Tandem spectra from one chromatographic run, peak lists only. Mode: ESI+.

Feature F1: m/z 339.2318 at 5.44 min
Product m/z,RelativeIntensity
149.056,20
157.146,20
163.072,29
199.191,20
236.213,19
243.212,20
275.256,28
322.322,19
337.103,999
337.236,57

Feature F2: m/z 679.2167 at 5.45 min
Product m/z,RelativeIntensity
206.119,30
210.034,32
283.022,29
337.101,426
338.108,103
339.242,33
361.232,39
365.134,999
366.135,250
367.140,82

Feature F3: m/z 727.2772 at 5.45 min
Product m/z,RelativeIntensity
117.067,528
123.081,414
230.078,385
285.175,400
325.123,400
337.105,913
387.179,414
408.299,514
411.233,999
646.317,456

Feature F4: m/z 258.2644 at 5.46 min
Product m/z,RelativeIntensity
103.072,415
112.082,292
127.112,405
163.072,942
173.159,273
181.154,415
189.108,866
225.186,424
240.265,999
241.267,330

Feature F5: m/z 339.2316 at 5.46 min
Product m/z,RelativeIntensity
105.031,26
163.073,34
203.014,26
257.252,25
259.161,25
277.216,24
301.282,26
305.028,30
337.103,999
337.234,57

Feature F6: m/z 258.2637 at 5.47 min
Product m/z,RelativeIntensity
103.073,319
137.129,319
141.101,305
163.072,999
176.001,389
207.177,472
221.114,583
224.003,319
225.156,347
241.274,347

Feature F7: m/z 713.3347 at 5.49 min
Product m/z,RelativeIntensity
133.103,812
193.121,780
227.127,906
402.216,968
441.210,874
456.125,812
496.256,812
539.690,843
581.366,999
692.394,843

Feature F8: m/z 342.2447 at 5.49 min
Product m/z,RelativeIntensity
105.033,530
106.048,205
137.138,74
147.948,77
153.130,89
163.074,999
219.211,77
237.232,89
258.253,80
301.137,80

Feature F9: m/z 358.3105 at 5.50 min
Product m/z,RelativeIntensity
105.032,291
116.050,68
163.074,999
164.076,67
170.973,32
174.068,32
285.016,34
322.312,132
323.222,56
341.330,51

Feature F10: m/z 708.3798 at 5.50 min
Product m/z,RelativeIntensity
111.045,140
201.111,136
273.169,127
337.102,152
365.133,999
366.138,477
601.326,140
673.378,173
705.432,123
706.433,119

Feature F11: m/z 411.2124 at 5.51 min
Product m/z,RelativeIntensity
100.071,963
109.099,928
145.097,856
170.057,856
171.952,785
172.115,999
201.092,963
273.146,821
361.280,892
379.244,928

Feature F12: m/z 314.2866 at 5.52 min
Product m/z,RelativeIntensity
105.032,302
105.071,55
149.058,999
150.064,105
221.220,51
277.223,56
281.201,51
295.229,107
296.293,175
297.298,82

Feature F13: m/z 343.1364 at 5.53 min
Product m/z,RelativeIntensity
105.032,471
163.074,999
164.078,162
193.116,160
278.213,75
291.197,113
319.192,70
323.115,72
326.253,64
341.128,95

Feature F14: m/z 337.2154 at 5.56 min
Product m/z,RelativeIntensity
161.141,472
175.142,454
179.148,454
217.097,454
257.250,691
275.259,999
279.199,691
282.251,454
303.304,454
321.313,545

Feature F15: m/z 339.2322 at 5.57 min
Product m/z,RelativeIntensity
135.000,46
139.107,39
143.082,37
165.016,49
193.157,37
239.229,41
240.239,73
254.293,46
320.060,46
337.102,999

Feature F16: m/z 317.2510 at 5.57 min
Product m/z,RelativeIntensity
105.032,368
141.129,111
149.059,999
150.062,290
191.016,81
221.227,94
245.226,88
257.231,81
264.233,111
297.293,117

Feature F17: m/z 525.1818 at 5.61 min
Product m/z,RelativeIntensity
87.975,832
108.090,932
110.108,866
133.087,999
193.159,899
209.163,832
226.946,832
253.138,932
409.285,999
507.543,866

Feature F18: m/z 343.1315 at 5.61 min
Product m/z,RelativeIntensity
105.034,333
109.012,53
163.074,999
164.078,187
165.123,60
172.075,55
195.146,57
226.046,55
310.206,60
341.118,86

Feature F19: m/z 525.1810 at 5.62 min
Product m/z,RelativeIntensity
123.116,764
155.064,735
189.122,735
196.141,764
233.071,999
276.187,793
337.225,735
384.236,735
389.256,764
416.240,735

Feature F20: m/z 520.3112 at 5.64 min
Product m/z,RelativeIntensity
104.105,581
105.033,177
117.091,181
124.998,214
163.074,424
164.077,168
184.072,999
221.113,174
337.101,156
502.327,199

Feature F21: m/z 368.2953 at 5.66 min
Product m/z,RelativeIntensity
106.083,198
135.120,110
168.978,190
243.101,114
263.174,127
281.176,122
307.260,464
308.259,122
365.132,240
366.138,999

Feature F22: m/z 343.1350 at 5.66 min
Product m/z,RelativeIntensity
105.032,293
119.045,96
149.059,224
163.074,999
164.079,230
177.090,65
326.270,72
329.137,74
329.227,59
341.271,76

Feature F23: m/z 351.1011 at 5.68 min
Product m/z,RelativeIntensity
128.060,433
133.095,400
168.977,466
173.093,766
186.001,416
217.152,433
241.156,999
260.077,466
318.656,416
333.204,483

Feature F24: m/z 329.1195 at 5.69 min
Product m/z,RelativeIntensity
105.032,226
117.094,64
139.117,73
149.059,999
163.074,153
192.963,68
219.217,73
285.270,111
286.280,122
327.326,73

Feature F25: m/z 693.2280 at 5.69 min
Product m/z,RelativeIntensity
138.132,96
159.116,89
351.117,524
352.121,282
353.089,128
365.133,999
366.137,157
377.260,96
658.422,111
691.428,100

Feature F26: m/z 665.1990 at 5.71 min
Product m/z,RelativeIntensity
119.084,76
272.210,88
337.103,929
338.108,265
351.118,999
351.182,97
352.121,308
354.068,79
663.403,79
663.448,110

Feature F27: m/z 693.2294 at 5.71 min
Product m/z,RelativeIntensity
174.133,111
180.092,123
231.120,106
289.190,115
351.119,369
352.219,102
365.134,999
379.232,102
528.666,131
619.960,106

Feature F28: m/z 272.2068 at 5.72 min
Product m/z,RelativeIntensity
90.054,405
95.086,237
109.100,286
123.114,72
165.160,100
183.172,999
195.051,87
220.172,78
255.090,78
257.209,96

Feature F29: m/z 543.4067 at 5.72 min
Product m/z,RelativeIntensity
95.049,66
197.112,66
246.995,68
272.220,999
273.224,262
274.227,87
283.213,68
337.104,176
370.273,76
449.340,71

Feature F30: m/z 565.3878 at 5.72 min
Product m/z,RelativeIntensity
199.169,133
203.105,95
291.187,122
293.200,107
294.203,999
295.204,229
373.236,95
380.162,114
399.176,99
563.343,149

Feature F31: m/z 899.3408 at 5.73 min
Product m/z,RelativeIntensity
105.068,885
120.093,613
167.078,590
223.145,999
272.224,772
296.291,636
391.236,658
539.246,840
709.406,658
719.311,681

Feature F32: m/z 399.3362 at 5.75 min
Product m/z,RelativeIntensity
109.105,14
116.062,20
127.072,14
211.124,16
296.292,999
297.296,221
298.300,24
337.103,14
339.218,14
397.265,20

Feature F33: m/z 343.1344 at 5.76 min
Product m/z,RelativeIntensity
105.032,625
106.035,57
127.112,66
163.075,999
164.079,59
201.123,59
263.236,59
291.205,62
296.293,96
341.353,298

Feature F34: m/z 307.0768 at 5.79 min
Product m/z,RelativeIntensity
105.034,412
109.099,217
163.075,999
171.099,206
179.106,317
191.102,217
193.126,185
207.208,137
263.204,275
291.192,798

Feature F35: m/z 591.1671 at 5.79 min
Product m/z,RelativeIntensity
105.031,167
164.080,82
262.109,71
265.155,71
307.093,999
308.094,235
309.097,132
337.103,112
401.292,71
559.409,73

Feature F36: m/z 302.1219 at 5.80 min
Product m/z,RelativeIntensity
105.032,247
113.059,73
121.104,56
146.097,60
163.074,999
164.077,153
205.173,54
219.191,54
285.278,187
286.286,54

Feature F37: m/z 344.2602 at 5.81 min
Product m/z,RelativeIntensity
105.032,509
106.049,225
159.008,60
163.074,999
164.079,151
171.088,58
239.225,81
281.149,65
327.078,65
342.348,84

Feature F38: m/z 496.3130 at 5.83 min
Product m/z,RelativeIntensity
95.081,125
104.105,428
105.114,87
125.000,173
184.072,999
313.269,92
337.100,78
375.274,81
478.323,165
479.328,95

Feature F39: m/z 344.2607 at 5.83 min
Product m/z,RelativeIntensity
105.032,635
106.047,340
108.088,72
118.878,72
121.063,70
133.972,86
163.074,999
164.076,123
239.235,99
318.756,72

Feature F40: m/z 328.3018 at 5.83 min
Product m/z,RelativeIntensity
111.114,73
149.055,78
267.261,101
277.064,78
280.298,123
281.307,73
285.280,154
292.303,106
310.308,999
311.313,319

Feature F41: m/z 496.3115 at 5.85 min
Product m/z,RelativeIntensity
99.081,208
104.105,999
124.999,477
184.073,946
186.941,200
327.209,208
337.110,346
365.134,223
478.322,330
479.695,208

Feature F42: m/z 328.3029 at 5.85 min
Product m/z,RelativeIntensity
93.072,46
137.136,46
149.060,56
238.255,45
240.242,45
280.300,129
285.274,136
303.291,55
310.308,999
311.314,291

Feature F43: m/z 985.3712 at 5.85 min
Product m/z,RelativeIntensity
141.071,609
142.069,585
207.116,731
211.136,658
226.094,609
304.210,706
363.228,828
565.278,999
805.374,828
944.987,926

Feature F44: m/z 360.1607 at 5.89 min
Product m/z,RelativeIntensity
105.032,239
106.036,31
116.051,16
163.074,999
164.078,117

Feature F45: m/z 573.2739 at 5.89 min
Product m/z,RelativeIntensity
98.984,144
105.030,123
233.077,153
313.271,999
314.273,276
317.062,118
337.097,153
365.137,350
537.287,103
555.286,167

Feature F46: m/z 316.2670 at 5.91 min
Product m/z,RelativeIntensity
105.033,281
106.037,148
106.085,429
149.059,999
150.061,133
223.066,78
255.229,319
309.188,72
313.098,75
314.286,84

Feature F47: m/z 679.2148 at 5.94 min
Product m/z,RelativeIntensity
105.031,18
149.058,16
337.103,999
337.216,17
338.106,162
339.107,38
365.134,665
365.207,15
366.136,178
367.145,17

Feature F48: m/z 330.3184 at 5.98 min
Product m/z,RelativeIntensity
105.032,146
149.058,999
150.061,73
253.216,31
268.300,36
282.312,39
294.312,66
295.315,35
312.324,481
313.327,130

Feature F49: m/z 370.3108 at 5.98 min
Product m/z,RelativeIntensity
119.084,683
128.062,657
150.099,657
168.983,683
191.178,683
228.122,683
275.075,657
297.159,710
309.276,999
348.230,657

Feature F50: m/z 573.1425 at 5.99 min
Product m/z,RelativeIntensity
91.054,361
149.060,518
193.090,385
261.108,385
323.158,325
337.100,999
342.100,626
343.099,470
365.133,698
538.494,325

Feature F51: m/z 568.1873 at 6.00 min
Product m/z,RelativeIntensity
105.032,302
106.035,38
149.059,999
150.062,104
193.084,640
194.086,51
341.100,688
342.103,173
385.124,56
551.181,32

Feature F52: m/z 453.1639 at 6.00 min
Product m/z,RelativeIntensity
121.061,749
127.083,749
149.058,811
199.124,811
221.139,780
371.187,843
407.132,811
407.199,999
437.276,780
451.309,843

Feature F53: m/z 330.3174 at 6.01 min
Product m/z,RelativeIntensity
103.071,61
105.033,570
121.099,63
135.116,162
149.059,999
150.062,228
217.191,66
253.212,160
254.284,110
312.325,176

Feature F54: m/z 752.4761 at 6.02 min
Product m/z,RelativeIntensity
184.073,415
199.118,492
211.102,400
221.130,369
287.185,430
336.175,369
365.128,784
366.132,384
564.003,384
735.482,999

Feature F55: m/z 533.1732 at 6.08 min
Product m/z,RelativeIntensity
105.032,176
163.074,146
362.126,999
363.130,116
381.100,65
399.110,119
400.114,26
503.135,113
504.138,43
521.145,47

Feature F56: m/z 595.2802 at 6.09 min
Product m/z,RelativeIntensity
105.033,251
177.089,999
178.091,102
201.112,131
273.167,529
377.194,587
401.215,358
402.221,188
473.274,139
577.299,163

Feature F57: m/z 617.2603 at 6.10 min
Product m/z,RelativeIntensity
105.034,456
149.097,438
177.089,999
178.099,491
227.162,438
274.177,526
339.279,666
365.141,719
439.227,561
449.219,754

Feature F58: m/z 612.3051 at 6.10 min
Product m/z,RelativeIntensity
105.032,542
177.089,999
178.090,213
273.166,498
377.196,596
378.203,247
401.215,444
402.217,230
473.271,301
595.308,379

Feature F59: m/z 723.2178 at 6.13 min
Product m/z,RelativeIntensity
106.033,22
114.104,22
317.214,21
381.109,999
382.112,246
383.106,174
384.112,34
493.205,29
553.294,23
689.421,26

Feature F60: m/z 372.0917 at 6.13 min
Product m/z,RelativeIntensity
105.033,711
106.038,117
149.062,139
163.074,999
198.997,92
217.196,85
229.995,85
355.315,126
355.341,82
370.113,702

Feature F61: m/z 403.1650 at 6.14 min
Product m/z,RelativeIntensity
105.032,361
149.131,41
163.074,999
164.077,224
208.208,39
242.164,47
343.151,76
347.202,50
365.133,414
366.136,42

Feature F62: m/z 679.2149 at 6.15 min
Product m/z,RelativeIntensity
319.192,27
337.104,465
337.206,21
338.106,94
339.114,56
365.091,21
365.134,999
366.139,285
367.139,41
476.712,19

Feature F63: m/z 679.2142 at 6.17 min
Product m/z,RelativeIntensity
239.149,23
325.938,22
335.220,24
337.104,368
337.204,32
338.106,87
339.113,24
365.134,999
366.136,322
367.135,58

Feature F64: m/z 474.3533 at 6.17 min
Product m/z,RelativeIntensity
114.102,300
172.113,999
173.119,272
201.025,209
236.148,282
305.208,227
337.108,236
337.225,209
386.023,209
456.366,517

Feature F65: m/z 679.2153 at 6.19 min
Product m/z,RelativeIntensity
149.058,26
283.076,26
301.205,30
337.104,480
337.208,42
338.105,146
365.134,999
366.138,289
367.142,49
559.366,27

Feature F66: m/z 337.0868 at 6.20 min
Product m/z,RelativeIntensity
114.097,102
152.010,115
152.066,111
177.129,106
186.001,106
254.252,137
279.066,111
285.714,111
321.320,115
335.124,999

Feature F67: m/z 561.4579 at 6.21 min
Product m/z,RelativeIntensity
93.072,565
107.084,999
109.101,543
149.058,652
163.075,565
229.120,543
267.172,543
325.216,521
467.047,543
510.013,565

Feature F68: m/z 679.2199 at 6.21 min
Product m/z,RelativeIntensity
149.061,32
337.103,402
337.200,28
338.107,55
339.111,40
365.134,999
366.138,287
367.139,44
367.264,28
517.779,25

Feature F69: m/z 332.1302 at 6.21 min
Product m/z,RelativeIntensity
91.051,111
105.032,352
106.037,49
106.072,47
149.021,310
149.058,999
150.061,251
157.064,49
205.084,55
315.110,53

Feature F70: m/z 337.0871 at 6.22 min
Product m/z,RelativeIntensity
106.039,136
217.184,136
240.257,147
251.237,136
295.167,214
303.304,181
313.101,136
321.318,169
335.123,999
335.219,175

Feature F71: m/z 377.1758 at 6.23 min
Product m/z,RelativeIntensity
91.054,72
153.124,62
163.073,88
184.014,60
241.971,60
297.238,999
298.243,254
319.217,101
345.176,67
361.281,98

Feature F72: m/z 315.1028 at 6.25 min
Product m/z,RelativeIntensity
95.084,147
105.032,358
106.038,100
149.059,999
150.061,188
163.108,96
179.137,92
221.227,151
245.223,195
263.233,335

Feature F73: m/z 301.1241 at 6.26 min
Product m/z,RelativeIntensity
119.077,433
153.125,433
239.125,416
242.011,416
249.130,433
258.248,999
261.106,483
268.155,416
285.276,500
299.232,416

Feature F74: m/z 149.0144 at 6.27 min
Product m/z,RelativeIntensity
104.083,76
105.034,368
106.031,101
121.027,999
122.029,144
123.085,69
133.101,108
147.117,144

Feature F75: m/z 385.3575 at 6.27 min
Product m/z,RelativeIntensity
167.004,80
167.176,73
204.052,76
274.100,94
286.024,91
301.141,76
324.321,999
325.327,167
351.205,80
383.340,76

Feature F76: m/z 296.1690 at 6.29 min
Product m/z,RelativeIntensity
109.100,245
121.027,205
149.022,999
150.026,163
151.108,146
177.125,98
205.085,101
241.160,217
257.245,248
279.234,113

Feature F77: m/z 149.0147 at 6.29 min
Product m/z,RelativeIntensity
105.032,136
106.034,63
121.028,999
122.029,117

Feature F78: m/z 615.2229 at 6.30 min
Product m/z,RelativeIntensity
189.089,62
210.994,62
301.138,172
319.222,53
337.104,999
338.105,290
339.108,88
349.199,54
595.399,73
613.394,65

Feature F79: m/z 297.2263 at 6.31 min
Product m/z,RelativeIntensity
109.100,185
149.023,188
169.120,703
209.159,196
239.233,242
241.155,322
257.247,999
275.255,322
279.230,763
297.222,529

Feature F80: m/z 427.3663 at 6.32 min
Product m/z,RelativeIntensity
105.034,30
159.114,30
163.108,28
217.756,27
324.324,999
324.396,41
325.327,402
326.330,50
370.299,26
425.212,28

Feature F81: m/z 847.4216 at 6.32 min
Product m/z,RelativeIntensity
245.138,999
246.143,807
313.273,557
314.275,711
347.094,788
429.172,999
497.316,730
502.378,692
591.223,615
659.356,884

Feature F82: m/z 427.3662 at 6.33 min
Product m/z,RelativeIntensity
324.325,999
325.327,260
326.330,27

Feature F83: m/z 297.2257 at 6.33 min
Product m/z,RelativeIntensity
95.085,369
109.099,451
127.109,255
137.129,341
155.141,293
169.121,979
257.245,493
275.260,265
279.228,999
280.230,300

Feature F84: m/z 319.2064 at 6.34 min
Product m/z,RelativeIntensity
107.092,567
121.104,675
133.086,702
151.092,999
153.004,621
155.055,756
195.096,567
227.057,567
236.103,810
249.187,702

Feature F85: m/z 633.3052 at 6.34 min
Product m/z,RelativeIntensity
197.017,62
224.143,73
319.220,190
337.103,999
337.247,70
338.104,159
339.117,70
365.134,117
433.256,88
443.203,78

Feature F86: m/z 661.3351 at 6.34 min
Product m/z,RelativeIntensity
182.945,107
261.104,128
323.180,107
337.096,111
337.229,182
341.253,103
365.133,999
366.138,256
446.890,120
659.416,107

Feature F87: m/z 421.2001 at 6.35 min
Product m/z,RelativeIntensity
116.051,61
172.112,103
173.112,37
202.029,42
241.154,37
263.237,64
275.167,42
320.285,48
341.265,999
342.264,160

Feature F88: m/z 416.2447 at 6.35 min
Product m/z,RelativeIntensity
89.062,67
116.053,101
133.080,163
151.094,133
163.073,145
172.112,128
319.282,999
320.284,187
336.308,89
379.074,69

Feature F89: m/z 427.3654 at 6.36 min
Product m/z,RelativeIntensity
135.079,47
136.120,51
140.142,51
147.113,55
188.100,65
316.163,71
324.323,999
325.328,248
366.129,77
370.169,47

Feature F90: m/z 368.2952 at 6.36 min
Product m/z,RelativeIntensity
106.084,999
107.087,202
109.012,104
307.260,589
324.321,151
327.195,158
345.210,227
349.181,98
350.303,183
366.137,706

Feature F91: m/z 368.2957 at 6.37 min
Product m/z,RelativeIntensity
105.069,55
106.085,999
107.088,55
303.031,59
307.262,292
324.324,172
345.205,137
365.129,100
366.139,427
366.209,71

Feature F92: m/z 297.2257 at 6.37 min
Product m/z,RelativeIntensity
121.102,76
141.126,119
169.156,274
183.136,999
184.141,106
241.158,84
251.235,546
252.239,164
257.246,122
279.234,89

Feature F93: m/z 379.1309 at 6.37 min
Product m/z,RelativeIntensity
92.051,683
121.099,604
153.125,578
231.053,657
281.229,604
301.020,604
320.743,631
331.195,683
337.100,999
363.301,867

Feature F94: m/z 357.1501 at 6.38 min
Product m/z,RelativeIntensity
105.032,364
119.049,102
163.073,999
177.087,162
183.135,72
291.043,53
293.044,147
319.220,52
338.341,209
339.344,52

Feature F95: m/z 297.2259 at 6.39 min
Product m/z,RelativeIntensity
153.125,348
169.157,339
183.136,999
184.140,239
233.223,191
251.235,744
252.239,194
257.245,262
261.219,186
279.229,469

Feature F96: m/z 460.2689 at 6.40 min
Product m/z,RelativeIntensity
133.083,75
195.121,191
241.158,196
315.177,73
316.178,68
363.310,999
364.314,295
365.305,82
369.156,99
441.317,75

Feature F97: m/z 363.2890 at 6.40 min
Product m/z,RelativeIntensity
105.032,933
110.077,226
134.089,339
151.097,405
163.074,726
164.077,999
165.080,339
171.049,368
330.274,245
361.267,339

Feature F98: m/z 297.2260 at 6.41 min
Product m/z,RelativeIntensity
135.116,250
153.125,755
161.097,188
181.118,190
233.225,325
243.206,325
251.236,231
257.246,351
261.221,398
279.230,999

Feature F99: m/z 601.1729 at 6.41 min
Product m/z,RelativeIntensity
137.092,198
141.111,190
149.059,262
227.159,198
244.209,198
271.221,389
280.240,214
357.158,206
364.894,222
365.133,999

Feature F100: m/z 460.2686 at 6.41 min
Product m/z,RelativeIntensity
121.062,145
133.086,126
195.120,191
257.241,91
297.214,137
315.179,169
363.309,999
364.313,166
365.315,83
441.316,126

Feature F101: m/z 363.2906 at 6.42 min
Product m/z,RelativeIntensity
106.034,412
116.053,151
163.047,157
163.074,999
164.076,672
213.224,164
243.100,218
267.230,200
281.102,157
347.270,164

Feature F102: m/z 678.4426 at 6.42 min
Product m/z,RelativeIntensity
163.070,66
337.102,595
338.104,189
344.161,69
349.181,59
365.134,999
366.137,182
367.142,85
369.171,66
661.455,55

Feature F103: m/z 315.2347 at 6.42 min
Product m/z,RelativeIntensity
105.031,200
123.117,115
135.115,252
149.058,999
150.059,139
205.192,377
223.205,317
251.233,90
279.230,123
297.239,134

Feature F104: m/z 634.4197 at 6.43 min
Product m/z,RelativeIntensity
121.066,437
133.085,353
135.074,327
163.111,386
319.217,395
337.102,999
337.238,302
343.140,285
617.421,596
618.422,294

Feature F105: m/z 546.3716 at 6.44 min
Product m/z,RelativeIntensity
121.064,131
163.078,101
235.129,98
291.235,158
337.105,225
359.198,101
403.230,262
411.245,91
529.370,999
530.375,299

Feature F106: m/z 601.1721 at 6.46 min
Product m/z,RelativeIntensity
163.073,455
233.076,292
319.228,333
342.102,265
365.136,999
366.136,224
566.347,251
593.919,279
594.428,272
597.889,340

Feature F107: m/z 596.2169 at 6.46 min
Product m/z,RelativeIntensity
105.033,656
149.058,978
163.073,999
193.086,420
221.110,209
341.099,838
342.105,134
369.132,337
399.140,134
407.293,137

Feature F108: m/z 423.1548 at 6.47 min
Product m/z,RelativeIntensity
116.051,548
125.095,568
172.116,470
203.082,451
241.161,568
283.210,529
301.158,490
384.241,470
408.351,470
420.274,999

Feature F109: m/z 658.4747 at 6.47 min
Product m/z,RelativeIntensity
105.033,167
163.073,282
319.218,118
343.152,86
344.162,92
365.135,999
366.141,164
459.268,92
641.475,173
656.497,265

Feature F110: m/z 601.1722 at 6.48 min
Product m/z,RelativeIntensity
105.031,393
149.058,427
150.061,384
163.073,692
164.079,427
233.073,999
261.110,495
365.133,752
503.315,316
593.919,504

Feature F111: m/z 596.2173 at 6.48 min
Product m/z,RelativeIntensity
105.033,534
149.057,649
150.063,99
163.074,999
164.078,142
193.084,413
221.117,261
341.099,441
342.103,101
369.134,119

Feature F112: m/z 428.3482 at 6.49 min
Product m/z,RelativeIntensity
152.061,431
177.116,603
203.114,431
255.131,448
257.238,448
265.165,465
307.310,482
369.304,999
408.340,465
410.170,448

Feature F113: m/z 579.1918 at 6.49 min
Product m/z,RelativeIntensity
105.033,490
149.058,579
163.073,999
193.084,305
221.113,126
337.104,134
341.103,123
399.137,160
572.893,145
577.336,160

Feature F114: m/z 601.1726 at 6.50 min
Product m/z,RelativeIntensity
105.032,437
149.061,718
163.073,514
177.111,369
193.080,689
223.132,359
233.077,893
365.133,999
594.419,504
594.917,495

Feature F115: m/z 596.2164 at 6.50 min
Product m/z,RelativeIntensity
105.032,451
149.057,751
163.074,999
164.078,96
193.084,374
221.115,136
341.099,390
342.105,122
369.131,171
399.146,175

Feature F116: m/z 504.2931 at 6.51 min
Product m/z,RelativeIntensity
133.086,60
135.037,47
239.148,85
257.240,60
285.177,58
407.334,999
408.337,195
409.344,84
424.362,411
425.363,126

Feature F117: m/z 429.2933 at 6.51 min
Product m/z,RelativeIntensity
151.114,644
159.119,577
163.136,599
179.178,644
199.147,799
313.274,710
324.318,777
393.353,688
411.356,622
427.363,999

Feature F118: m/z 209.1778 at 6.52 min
Product m/z,RelativeIntensity
95.084,134
109.097,105
121.098,186
123.115,191
135.115,569
149.131,153
155.109,115
191.137,105
191.178,999
207.174,120

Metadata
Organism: Homo sapiens
Mass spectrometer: maXis
Run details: material: skin swab
Title: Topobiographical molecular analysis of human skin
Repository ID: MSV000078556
